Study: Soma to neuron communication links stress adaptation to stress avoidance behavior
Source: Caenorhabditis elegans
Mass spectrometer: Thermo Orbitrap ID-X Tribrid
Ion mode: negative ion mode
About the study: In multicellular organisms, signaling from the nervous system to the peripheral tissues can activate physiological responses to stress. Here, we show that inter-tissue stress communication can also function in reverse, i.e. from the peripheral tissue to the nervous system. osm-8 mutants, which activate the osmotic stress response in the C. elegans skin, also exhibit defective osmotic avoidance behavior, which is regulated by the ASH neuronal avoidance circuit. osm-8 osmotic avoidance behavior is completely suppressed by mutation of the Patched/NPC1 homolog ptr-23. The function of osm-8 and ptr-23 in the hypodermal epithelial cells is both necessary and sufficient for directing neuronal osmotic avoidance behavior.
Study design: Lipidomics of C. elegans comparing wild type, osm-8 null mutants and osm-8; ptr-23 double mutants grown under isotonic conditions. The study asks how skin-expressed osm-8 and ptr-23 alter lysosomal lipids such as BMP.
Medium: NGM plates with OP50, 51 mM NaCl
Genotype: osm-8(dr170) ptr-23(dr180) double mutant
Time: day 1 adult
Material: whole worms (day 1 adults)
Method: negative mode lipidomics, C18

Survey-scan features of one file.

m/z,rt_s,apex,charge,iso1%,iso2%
618.377,254,5.4e4,-,-,-
495.441,254,5.3e4,-,-,-
559.312,254,5.0e4,-,-,-
434.211,254,4.2e4,-,-,-
609.510,256,9.0e4,-,-,-
551.468,256,5.6e4,-,-,-
525.452,256,5.4e4,-,-,-
611.489,256,5.2e4,-,-,-
301.093,256,5.1e4,-,-,-
413.254,256,4.9e4,-,-,-
623.489,256,4.2e4,-,-,-
465.198,257,2.9e5,-,-,-
293.070,257,2.5e5,-,-,-
604.362,257,1.3e5,-,-,-
398.233,257,1.2e5,-,-,-
447.187,257,7.9e4,-,-,-
816.502,257,7.2e4,-,-,-
523.436,257,6.4e4,-,-,-
760.476,257,6.3e4,-,-,-
845.500,257,5.9e4,-,-,-
310.202,257,5.2e4,-,-,-
529.265,257,4.7e4,-,-,-
435.260,257,4.6e4,-,-,-
892.533,259,1.6e5,1,48,-
620.356,259,8.4e4,-,-,-
854.518,259,8.3e4,1,53,-
898.544,259,8.1e4,1,64,-
255.240,259,6.4e4,-,-,-
776.471,259,4.4e4,-,-,-
830.481,259,4.2e4,-,-,-
606.378,260,1.2e5,-,-,-
888.560,260,1.1e5,1,44,-
355.321,260,9.7e4,-,-,-
409.368,260,8.0e4,-,-,-
706.430,260,7.4e4,-,-,-
340.293,260,5.8e4,-,-,-
499.400,260,5.6e4,-,-,-
581.442,260,4.8e4,-,-,-
593.479,260,4.4e4,-,-,-
421.344,262,2.1e5,-,-,-
507.333,262,1.1e5,-,-,-
650.403,262,8.1e4,-,-,-
802.487,262,7.2e4,-,-,-
353.160,262,5.2e4,-,-,-
474.286,262,5.0e4,-,-,-
914.539,263,1.1e5,-,-,-
255.242,263,6.6e4,-,-,-
309.280,263,4.5e4,-,-,-
543.281,263,4.2e4,-,-,-
565.286,263,4.1e4,-,-,-
584.220,265,9.3e4,-,-,-
796.476,265,8.0e4,-,-,-
635.217,265,5.9e4,-,-,-
459.242,266,1.0e5,-,-,-
309.171,266,5.7e4,-,-,-
316.148,268,6.0e4,-,-,-
501.307,268,5.0e4,-,-,-
583.189,268,4.3e4,-,-,-
411.275,268,4.2e4,-,-,-
546.317,269,2.6e5,-,-,-
493.247,269,1.3e5,-,-,-
942.569,269,8.3e4,1,61,-
433.226,269,8.0e4,-,-,-
880.534,269,7.6e4,1,52,-
595.494,269,6.1e4,-,-,-
483.332,269,6.0e4,-,-,-
932.585,269,5.9e4,-,-,-
894.549,271,3.8e5,1,62,-
918.548,271,2.3e5,-,-,-
644.393,271,1.7e5,-,-,-
497.421,271,1.2e5,1,36,-
517.229,271,6.0e4,-,-,-
349.186,271,4.9e4,-,-,-
421.244,271,4.6e4,-,-,-
327.108,271,4.2e4,-,-,-
367.228,272,3.5e5,1,27,-
465.198,272,1.6e5,-,-,-
293.070,272,1.4e5,-,-,-
868.534,272,1.1e5,-,-,-
914.573,272,6.8e4,-,-,-
335.171,272,6.1e4,-,-,-
844.533,272,5.5e4,-,-,-
315.218,272,5.3e4,-,-,-
515.322,272,4.3e4,-,-,-
860.565,274,1.1e5,-,-,-
798.492,274,9.3e4,-,-,-
419.265,274,6.4e4,-,-,-
327.290,274,6.0e4,-,-,-
876.560,275,1.4e5,1,69,-
643.156,275,1.4e5,-,-,-
919.551,275,1.4e5,-,-,-
786.492,275,7.5e4,-,-,-
433.171,275,7.1e4,-,-,-
604.362,275,6.7e4,-,-,-
431.265,275,5.9e4,-,-,-
815.490,275,5.4e4,-,-,-
397.259,275,4.9e4,-,-,-
609.510,275,4.8e4,-,-,-
501.234,275,4.7e4,-,-,-
559.348,275,4.2e4,-,-,-
267.223,277,2.7e5,-,-,-
912.559,277,1.3e5,-,-,-
403.306,277,1.1e5,-,-,-
842.518,277,1.1e5,-,-,-
523.473,277,8.4e4,-,-,-
499.364,277,8.0e4,-,-,-
551.307,277,6.4e4,-,-,-
869.537,277,6.3e4,-,-,-
341.124,277,5.8e4,-,-,-
525.219,277,5.7e4,-,-,-
563.270,277,5.3e4,-,-,-
591.338,277,4.9e4,-,-,-
270.215,277,4.2e4,-,-,-
531.244,277,4.1e4,-,-,-
871.552,278,8.8e4,-,-,-
299.026,278,7.6e4,-,-,-
385.296,278,6.2e4,-,-,-
901.541,278,4.9e4,-,-,-
443.301,278,4.7e4,-,-,-
577.233,280,2.2e5,1,45,-
644.156,280,7.6e4,-,-,-
314.077,280,7.0e4,-,-,-
515.126,281,3.0e5,1,38,-
943.373,281,2.5e5,1,77,-
764.513,281,2.4e5,-,-,-
297.047,281,1.5e5,-,-,-
334.159,281,4.4e4,-,-,-
910.544,283,1.2e5,1,57,-
471.332,284,7.0e4,-,-,-
304.236,284,4.6e4,-,-,-
435.151,286,2.2e5,-,-,-
369.337,286,1.1e5,-,-,-
742.443,286,8.5e4,-,-,-
524.276,286,7.7e4,-,-,-
288.117,286,4.1e4,-,-,-
513.415,288,7.3e4,-,-,-
811.496,288,7.2e4,-,-,-
859.553,288,7.0e4,-,-,-
878.553,288,6.9e4,-,-,-
453.394,289,2.1e5,1,39,-
503.214,289,1.8e5,-,-,-
435.314,289,1.3e5,-,-,-
900.538,289,1.2e5,-,-,-
487.255,289,1.0e5,-,-,-
347.207,289,9.1e4,-,-,-
451.218,289,8.7e4,-,-,-
295.119,289,7.8e4,-,-,-
339.181,289,7.0e4,-,-,-
844.533,289,5.4e4,-,-,-
329.160,291,3.4e5,-,-,-
389.181,291,3.1e5,-,-,-
275.150,291,3.1e5,-,-,-
419.239,291,2.7e5,-,-,-
275.114,291,2.0e5,-,-,-
259.082,291,1.9e5,-,-,-
812.507,291,1.8e5,-,-,-
261.134,291,1.3e5,-,-,-
432.193,291,1.2e5,-,-,-
271.082,291,1.1e5,-,-,-
388.205,291,1.1e5,-,-,-
876.538,291,1.0e5,-,-,-
301.093,291,1.0e5,-,-,-
531.317,291,9.0e4,-,-,-
479.410,291,8.8e4,-,-,-
493.426,291,8.7e4,-,-,-
441.286,291,8.6e4,-,-,-
551.270,291,8.5e4,-,-,-
359.244,291,8.4e4,-,-,-
421.244,291,8.4e4,-,-,-
487.218,291,8.3e4,-,-,-
415.160,291,7.4e4,-,-,-
385.150,291,6.9e4,-,-,-
467.337,291,6.2e4,-,-,-
383.207,291,6.2e4,-,-,-
345.155,292,3.5e5,-,-,-
287.113,292,3.3e5,-,-,-
431.228,292,2.9e5,-,-,-
533.455,292,2.7e5,-,-,-
890.575,292,2.6e5,1,36,-
856.533,292,2.5e5,1,60,-
484.213,292,2.5e5,-,-,-
431.193,292,2.2e5,-,-,-
430.113,292,2.2e5,-,-,-
303.145,292,1.7e5,-,-,-
305.160,292,1.7e5,-,-,-
870.549,292,1.6e5,-,-,-
271.155,292,1.5e5,-,-,-
329.233,292,1.4e5,-,-,-
449.239,292,1.4e5,-,-,-
355.176,292,1.3e5,-,-,-
481.229,292,1.2e5,-,-,-
289.093,292,1.2e5,-,-,-
503.286,292,1.2e5,-,-,-
339.145,292,1.1e5,-,-,-
447.259,292,1.1e5,-,-,-
315.108,292,1.0e5,-,-,-
393.213,292,1.0e5,-,-,-
413.181,292,9.5e4,-,-,-
427.197,292,9.4e4,-,-,-
521.260,292,9.1e4,-,-,-
